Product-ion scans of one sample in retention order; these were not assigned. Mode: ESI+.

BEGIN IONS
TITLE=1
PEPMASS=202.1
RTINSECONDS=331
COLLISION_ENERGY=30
50.7 88
64.9 99
64.9 84
67.6 98
73.5 90
76.1 90
101.0 96
157.3 94
172.3 88
189.7 100
END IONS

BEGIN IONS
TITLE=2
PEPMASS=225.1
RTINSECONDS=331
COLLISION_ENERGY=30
63.1 53
63.2 57
65.4 53
65.6 55
66.8 58
68.4 51
71.1 54
96.6 51
137.6 50
224.9 100
END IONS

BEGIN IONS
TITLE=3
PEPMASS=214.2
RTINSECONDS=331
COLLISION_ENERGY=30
62.9 88
65.4 87
68.1 92
68.1 97
68.1 100
68.2 92
71.0 85
113.4 88
150.6 96
150.6 97
END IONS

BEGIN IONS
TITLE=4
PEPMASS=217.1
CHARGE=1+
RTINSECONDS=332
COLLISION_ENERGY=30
68.1 86
77.3 100
91.1 82
108.2 69
145.4 80
146.2 74
163.1 73
169.4 70
END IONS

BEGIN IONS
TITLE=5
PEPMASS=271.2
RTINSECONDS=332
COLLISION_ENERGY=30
55.0 54
55.0 49
59.0 57
92.9 60
97.3 57
99.7 48
101.3 48
117.6 49
225.3 100
239.0 49
END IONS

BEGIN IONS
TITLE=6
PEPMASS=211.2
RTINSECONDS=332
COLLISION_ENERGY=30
53.3 76
56.2 84
68.0 81
73.6 81
73.8 100
86.0 86
88.0 79
97.7 79
185.7 82
206.9 92
END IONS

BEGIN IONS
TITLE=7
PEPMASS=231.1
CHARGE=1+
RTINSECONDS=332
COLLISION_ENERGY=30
58.3 20
62.9 22
81.7 24
84.5 26
87.3 22
99.3 23
110.0 20
138.6 21
220.7 20
222.4 100
END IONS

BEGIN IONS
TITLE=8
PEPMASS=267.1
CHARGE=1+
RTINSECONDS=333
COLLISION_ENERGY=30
62.9 41
65.4 42
68.1 37
70.8 33
71.1 33
74.0 35
77.3 37
84.4 34
84.5 41
222.6 100
END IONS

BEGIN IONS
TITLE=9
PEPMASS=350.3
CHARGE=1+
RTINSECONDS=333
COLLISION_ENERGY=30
52.2 16
62.6 16
74.2 16
74.2 16
77.2 18
77.4 17
80.6 15
128.3 15
221.5 100
301.5 35
END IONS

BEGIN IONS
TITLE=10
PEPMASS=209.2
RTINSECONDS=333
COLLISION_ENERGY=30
50.2 80
58.1 85
68.0 100
102.1 92
117.1 82
140.3 97
146.6 78
171.9 78
181.9 77
191.4 87
END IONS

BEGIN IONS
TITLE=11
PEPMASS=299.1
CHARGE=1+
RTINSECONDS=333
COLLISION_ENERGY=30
51.0 57
55.2 51
79.8 53
116.4 56
126.6 64
128.9 53
156.3 52
167.2 51
194.8 54
225.3 100
END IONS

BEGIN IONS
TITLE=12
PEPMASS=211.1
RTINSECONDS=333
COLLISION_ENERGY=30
63.3 90
63.3 100
65.9 87
65.9 75
71.8 77
77.7 77
81.4 84
132.8 79
186.9 88
194.9 83
END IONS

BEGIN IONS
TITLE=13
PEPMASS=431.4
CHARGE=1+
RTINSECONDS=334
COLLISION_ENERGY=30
65.4 22
65.4 20
70.9 26
73.8 20
79.1 21
92.6 21
150.7 22
222.6 100
301.5 24
321.8 21
END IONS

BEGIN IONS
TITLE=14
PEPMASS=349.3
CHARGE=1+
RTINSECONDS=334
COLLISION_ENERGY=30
68.1 34
70.8 39
71.6 35
77.3 31
77.8 33
132.1 31
160.3 31
166.7 33
301.3 35
301.5 100
END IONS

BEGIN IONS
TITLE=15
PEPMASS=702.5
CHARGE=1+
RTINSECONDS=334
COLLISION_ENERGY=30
65.7 61
76.9 53
134.1 60
157.7 52
164.7 56
172.3 62
213.7 52
287.9 57
301.5 100
357.8 56
END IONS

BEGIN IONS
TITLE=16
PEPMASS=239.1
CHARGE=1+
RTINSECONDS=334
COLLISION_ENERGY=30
50.9 18
51.7 20
65.3 17
71.3 19
80.8 18
106.1 19
132.8 19
141.0 19
194.5 20
222.1 100
END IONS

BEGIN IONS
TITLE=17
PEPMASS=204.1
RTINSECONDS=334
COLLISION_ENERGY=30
51.4 88
53.8 89
62.7 86
65.3 90
68.0 100
73.9 88
88.5 96
112.7 88
150.8 93
172.8 89
END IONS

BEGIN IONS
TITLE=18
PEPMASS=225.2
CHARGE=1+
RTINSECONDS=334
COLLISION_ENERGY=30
62.8 72
65.0 67
65.4 70
68.0 100
77.7 76
88.3 75
112.3 72
114.7 70
134.1 81
END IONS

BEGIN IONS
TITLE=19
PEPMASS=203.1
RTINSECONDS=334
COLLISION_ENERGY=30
62.8 85
68.1 90
71.0 90
73.9 91
77.2 83
84.3 100
89.2 85
102.2 82
123.1 86
157.7 86
END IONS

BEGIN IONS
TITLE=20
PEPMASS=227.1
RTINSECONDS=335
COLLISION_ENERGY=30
62.7 37
62.7 39
68.0 41
70.8 42
70.8 50
73.8 38
77.1 43
92.3 41
101.9 42
225.2 100
END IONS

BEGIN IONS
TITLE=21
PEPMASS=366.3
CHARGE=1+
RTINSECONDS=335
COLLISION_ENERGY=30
60.6 28
70.8 28
77.4 28
123.4 28
148.7 28
221.1 100
221.1 80
231.8 28
301.5 47
301.5 44
END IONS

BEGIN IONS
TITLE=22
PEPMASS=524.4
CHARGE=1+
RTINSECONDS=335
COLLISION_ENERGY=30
51.8 23
60.5 25
68.1 30
68.2 25
74.6 27
108.5 26
221.0 100
221.0 90
284.6 23
301.5 64
END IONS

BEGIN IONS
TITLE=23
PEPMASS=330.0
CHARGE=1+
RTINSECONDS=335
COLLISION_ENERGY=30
59.8 50
61.8 53
68.6 48
93.9 48
115.3 57
197.2 49
222.9 100
222.9 85
294.7 54
323.9 60
END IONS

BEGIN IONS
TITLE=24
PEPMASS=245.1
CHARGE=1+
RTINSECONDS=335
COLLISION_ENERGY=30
54.1 26
65.3 31
65.4 26
68.1 25
69.7 27
71.0 32
77.2 27
95.9 25
102.1 26
222.1 100
END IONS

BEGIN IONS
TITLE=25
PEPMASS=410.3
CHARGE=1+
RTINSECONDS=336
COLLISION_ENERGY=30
62.8 32
70.8 36
70.9 33
156.2 30
223.5 100
262.4 31
301.5 30
338.2 32
364.4 31
381.0 30
END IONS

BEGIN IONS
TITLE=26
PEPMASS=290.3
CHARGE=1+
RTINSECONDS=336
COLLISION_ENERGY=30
50.2 35
63.5 35
66.0 32
114.5 34
115.2 35
153.2 32
195.5 33
223.5 100
225.1 44
258.4 32
END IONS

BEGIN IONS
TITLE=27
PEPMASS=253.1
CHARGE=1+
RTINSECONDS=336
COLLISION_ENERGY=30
51.5 55
62.7 55
62.9 59
65.4 55
68.0 67
77.2 89
87.3 55
129.6 59
136.7 55
225.7 100
END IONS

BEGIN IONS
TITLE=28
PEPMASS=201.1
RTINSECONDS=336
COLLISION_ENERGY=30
62.9 93
71.0 100
71.0 89
92.1 72
117.9 78
118.9 73
126.2 88
150.9 82
END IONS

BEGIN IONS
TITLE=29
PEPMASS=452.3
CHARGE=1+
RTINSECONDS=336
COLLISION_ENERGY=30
73.9 34
83.9 36
99.5 34
106.9 33
177.7 30
221.6 68
221.6 100
276.9 32
301.5 56
385.8 33
END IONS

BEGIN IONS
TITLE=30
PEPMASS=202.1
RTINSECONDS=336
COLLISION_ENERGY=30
51.3 81
51.6 84
51.7 87
65.2 77
77.3 100
83.1 77
133.1 78
142.2 79
164.6 75
165.1 75
END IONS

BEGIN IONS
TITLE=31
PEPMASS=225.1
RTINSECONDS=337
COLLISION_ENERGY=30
63.3 77
65.9 72
65.9 76
68.6 87
77.9 74
119.5 72
122.5 82
205.5 78
224.9 100
224.9 71
END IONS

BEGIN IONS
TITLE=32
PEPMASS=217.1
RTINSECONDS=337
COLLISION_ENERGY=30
54.6 74
60.5 100
61.0 79
65.3 86
65.3 94
65.4 96
97.0 95
103.5 85
144.5 81
175.1 89
END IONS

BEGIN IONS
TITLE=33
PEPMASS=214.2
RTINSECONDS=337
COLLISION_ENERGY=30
65.4 85
65.4 82
68.1 84
70.9 89
74.1 78
92.8 77
100.1 81
127.4 77
150.6 100
162.7 80
END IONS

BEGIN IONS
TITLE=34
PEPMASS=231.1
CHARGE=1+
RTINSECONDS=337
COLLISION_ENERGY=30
60.5 58
62.8 49
65.4 47
68.0 49
84.6 46
123.9 46
126.2 47
223.8 81
223.8 100
227.4 46
END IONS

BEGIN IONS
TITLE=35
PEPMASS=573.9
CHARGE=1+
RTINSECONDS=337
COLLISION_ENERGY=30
63.2 63
68.0 69
77.2 67
150.1 61
196.1 61
223.9 98
295.6 62
301.5 100
364.9 74
538.3 62
END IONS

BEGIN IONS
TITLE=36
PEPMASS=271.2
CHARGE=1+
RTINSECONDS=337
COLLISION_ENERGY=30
50.9 25
70.9 33
95.5 30
97.0 36
98.7 29
99.1 31
146.3 28
188.8 32
222.3 59
222.3 100
END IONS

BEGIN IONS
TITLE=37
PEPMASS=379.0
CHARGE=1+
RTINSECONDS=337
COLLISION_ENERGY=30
63.0 25
65.9 26
74.5 24
74.6 23
78.1 24
142.2 24
143.7 23
222.3 100
312.9 24
320.0 29
END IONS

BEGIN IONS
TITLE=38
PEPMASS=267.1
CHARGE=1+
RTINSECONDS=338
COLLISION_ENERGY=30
61.8 58
62.9 67
65.8 61
84.5 58
92.7 59
139.2 56
177.3 71
198.0 56
204.5 56
225.3 100
END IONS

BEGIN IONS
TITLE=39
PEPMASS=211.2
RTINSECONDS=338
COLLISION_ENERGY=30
62.8 86
62.8 100
65.3 90
68.1 83
77.2 99
119.9 78
129.3 88
168.5 82
188.7 86
208.1 79
END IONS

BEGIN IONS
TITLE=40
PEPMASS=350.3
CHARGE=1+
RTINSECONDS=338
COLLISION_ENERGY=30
68.2 18
74.0 19
92.8 18
110.6 18
122.1 16
134.1 18
201.2 17
221.8 100
301.5 28
344.1 18
END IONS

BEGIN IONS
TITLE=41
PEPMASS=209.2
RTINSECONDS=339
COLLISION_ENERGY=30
55.2 75
57.3 69
62.7 77
62.8 73
65.2 69
65.2 78
80.5 84
93.9 100
184.8 75
204.6 73
END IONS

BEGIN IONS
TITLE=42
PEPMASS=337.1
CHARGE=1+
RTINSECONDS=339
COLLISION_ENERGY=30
65.4 17
68.1 17
71.1 18
71.1 18
77.3 16
221.1 26
221.1 100
229.4 16
301.5 33
301.5 25
END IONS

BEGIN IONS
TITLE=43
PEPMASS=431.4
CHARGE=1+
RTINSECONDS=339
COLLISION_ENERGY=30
65.5 14
68.2 14
89.2 13
102.1 17
142.1 15
145.7 14
220.8 15
220.8 100
301.5 31
320.1 14
END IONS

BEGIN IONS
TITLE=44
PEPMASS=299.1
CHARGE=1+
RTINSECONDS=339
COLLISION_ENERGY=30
66.0 61
68.7 75
74.7 65
90.6 63
125.0 62
130.6 59
205.4 64
223.3 91
223.3 100
232.9 59
END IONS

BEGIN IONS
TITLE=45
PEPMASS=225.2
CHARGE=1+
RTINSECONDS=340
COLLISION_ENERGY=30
63.0 86
65.4 92
66.3 85
68.1 100
73.9 85
74.0 92
92.7 91
97.9 87
135.5 92
196.3 85
END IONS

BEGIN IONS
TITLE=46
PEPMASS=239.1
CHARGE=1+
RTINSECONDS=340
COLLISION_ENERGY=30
52.3 24
61.8 21
71.0 24
74.0 22
77.3 22
77.4 24
104.0 20
108.7 21
114.2 25
222.1 100
END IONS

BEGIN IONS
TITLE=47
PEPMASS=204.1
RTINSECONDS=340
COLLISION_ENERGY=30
51.1 92
62.7 87
87.8 100
91.1 98
101.0 88
111.4 79
124.1 89
133.6 79
136.6 100
164.5 80
END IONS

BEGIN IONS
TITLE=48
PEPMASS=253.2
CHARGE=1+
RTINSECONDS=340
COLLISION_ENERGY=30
52.6 54
65.9 58
163.6 54
174.5 58
188.3 54
212.7 64
224.2 100
224.2 66
230.9 52
231.4 52
END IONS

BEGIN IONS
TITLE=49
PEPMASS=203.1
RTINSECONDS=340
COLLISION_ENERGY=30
62.7 91
65.4 85
67.2 91
68.1 92
71.0 100
109.5 87
139.6 87
153.9 89
155.9 86
186.4 92
END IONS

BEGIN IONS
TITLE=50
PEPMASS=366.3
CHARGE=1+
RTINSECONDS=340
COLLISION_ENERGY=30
85.5 36
102.0 43
179.2 35
179.8 36
184.5 33
189.3 36
223.2 100
223.3 67
280.3 34
347.4 33
END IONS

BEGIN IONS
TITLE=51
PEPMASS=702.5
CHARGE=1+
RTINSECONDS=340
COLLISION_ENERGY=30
53.4 52
62.8 57
65.3 56
77.0 60
84.8 59
92.5 52
116.7 53
225.2 100
337.4 57
471.7 52
END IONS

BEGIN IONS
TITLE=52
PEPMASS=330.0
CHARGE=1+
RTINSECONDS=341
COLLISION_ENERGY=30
52.9 28
65.0 30
80.2 30
131.2 32
133.1 29
190.0 28
221.0 100
221.0 100
301.5 82
313.4 28
END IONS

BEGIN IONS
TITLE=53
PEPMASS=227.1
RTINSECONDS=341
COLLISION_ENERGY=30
51.3 83
63.0 83
68.3 81
79.3 100
80.3 98
83.8 81
98.2 93
118.1 88
184.3 80
208.5 82
END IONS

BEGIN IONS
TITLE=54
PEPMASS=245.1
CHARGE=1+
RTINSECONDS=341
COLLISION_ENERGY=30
59.2 31
62.8 33
65.3 39
70.9 38
73.9 29
93.3 30
104.6 30
131.1 31
138.0 29
224.2 100
END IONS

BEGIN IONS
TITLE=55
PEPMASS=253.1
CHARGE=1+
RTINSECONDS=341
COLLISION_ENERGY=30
52.1 26
54.1 22
62.8 29
92.7 24
126.3 24
142.9 24
159.3 25
222.1 100
END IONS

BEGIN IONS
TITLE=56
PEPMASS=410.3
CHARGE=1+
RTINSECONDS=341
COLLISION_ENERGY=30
62.7 35
66.9 33
73.9 34
222.6 100
301.5 45
316.3 37
326.4 33
333.6 36
375.5 36
381.4 33
END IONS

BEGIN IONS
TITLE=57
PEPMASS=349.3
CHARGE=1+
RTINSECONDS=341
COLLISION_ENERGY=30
59.4 47
85.1 50
102.1 49
129.1 46
222.6 97
222.6 100
276.3 47
301.5 45
326.4 48
345.4 53
END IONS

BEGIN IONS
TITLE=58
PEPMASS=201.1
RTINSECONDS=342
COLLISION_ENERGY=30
56.9 85
63.1 90
65.5 87
71.0 100
71.1 90
78.3 95
78.9 94
155.6 84
172.8 84
176.3 85
END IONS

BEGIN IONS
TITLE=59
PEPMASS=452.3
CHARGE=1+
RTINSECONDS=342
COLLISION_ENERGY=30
63.4 25
68.7 25
90.2 23
122.7 25
144.4 23
221.6 29
221.6 100
221.6 23
301.5 28
367.9 22
END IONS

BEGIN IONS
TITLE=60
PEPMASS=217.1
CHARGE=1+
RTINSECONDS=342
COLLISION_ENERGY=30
65.4 85
68.1 82
68.7 82
71.0 78
71.3 90
127.4 79
137.2 80
158.5 87
202.6 73
205.0 100
END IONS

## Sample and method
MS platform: Thermo Q Exactive HF-X Orbitrap
Preparation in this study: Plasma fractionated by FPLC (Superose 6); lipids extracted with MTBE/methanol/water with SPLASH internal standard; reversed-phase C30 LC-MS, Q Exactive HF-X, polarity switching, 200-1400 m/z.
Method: reversed phase C30, polarity switching
Run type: pooled QC
Run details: chromatography: Reversed phase; Thermo Accucore C30 (150 x 2.1 mm, 2.6 µm); sec fraction: QC Pool; sample source: Plasma VLDL Fraction
Title: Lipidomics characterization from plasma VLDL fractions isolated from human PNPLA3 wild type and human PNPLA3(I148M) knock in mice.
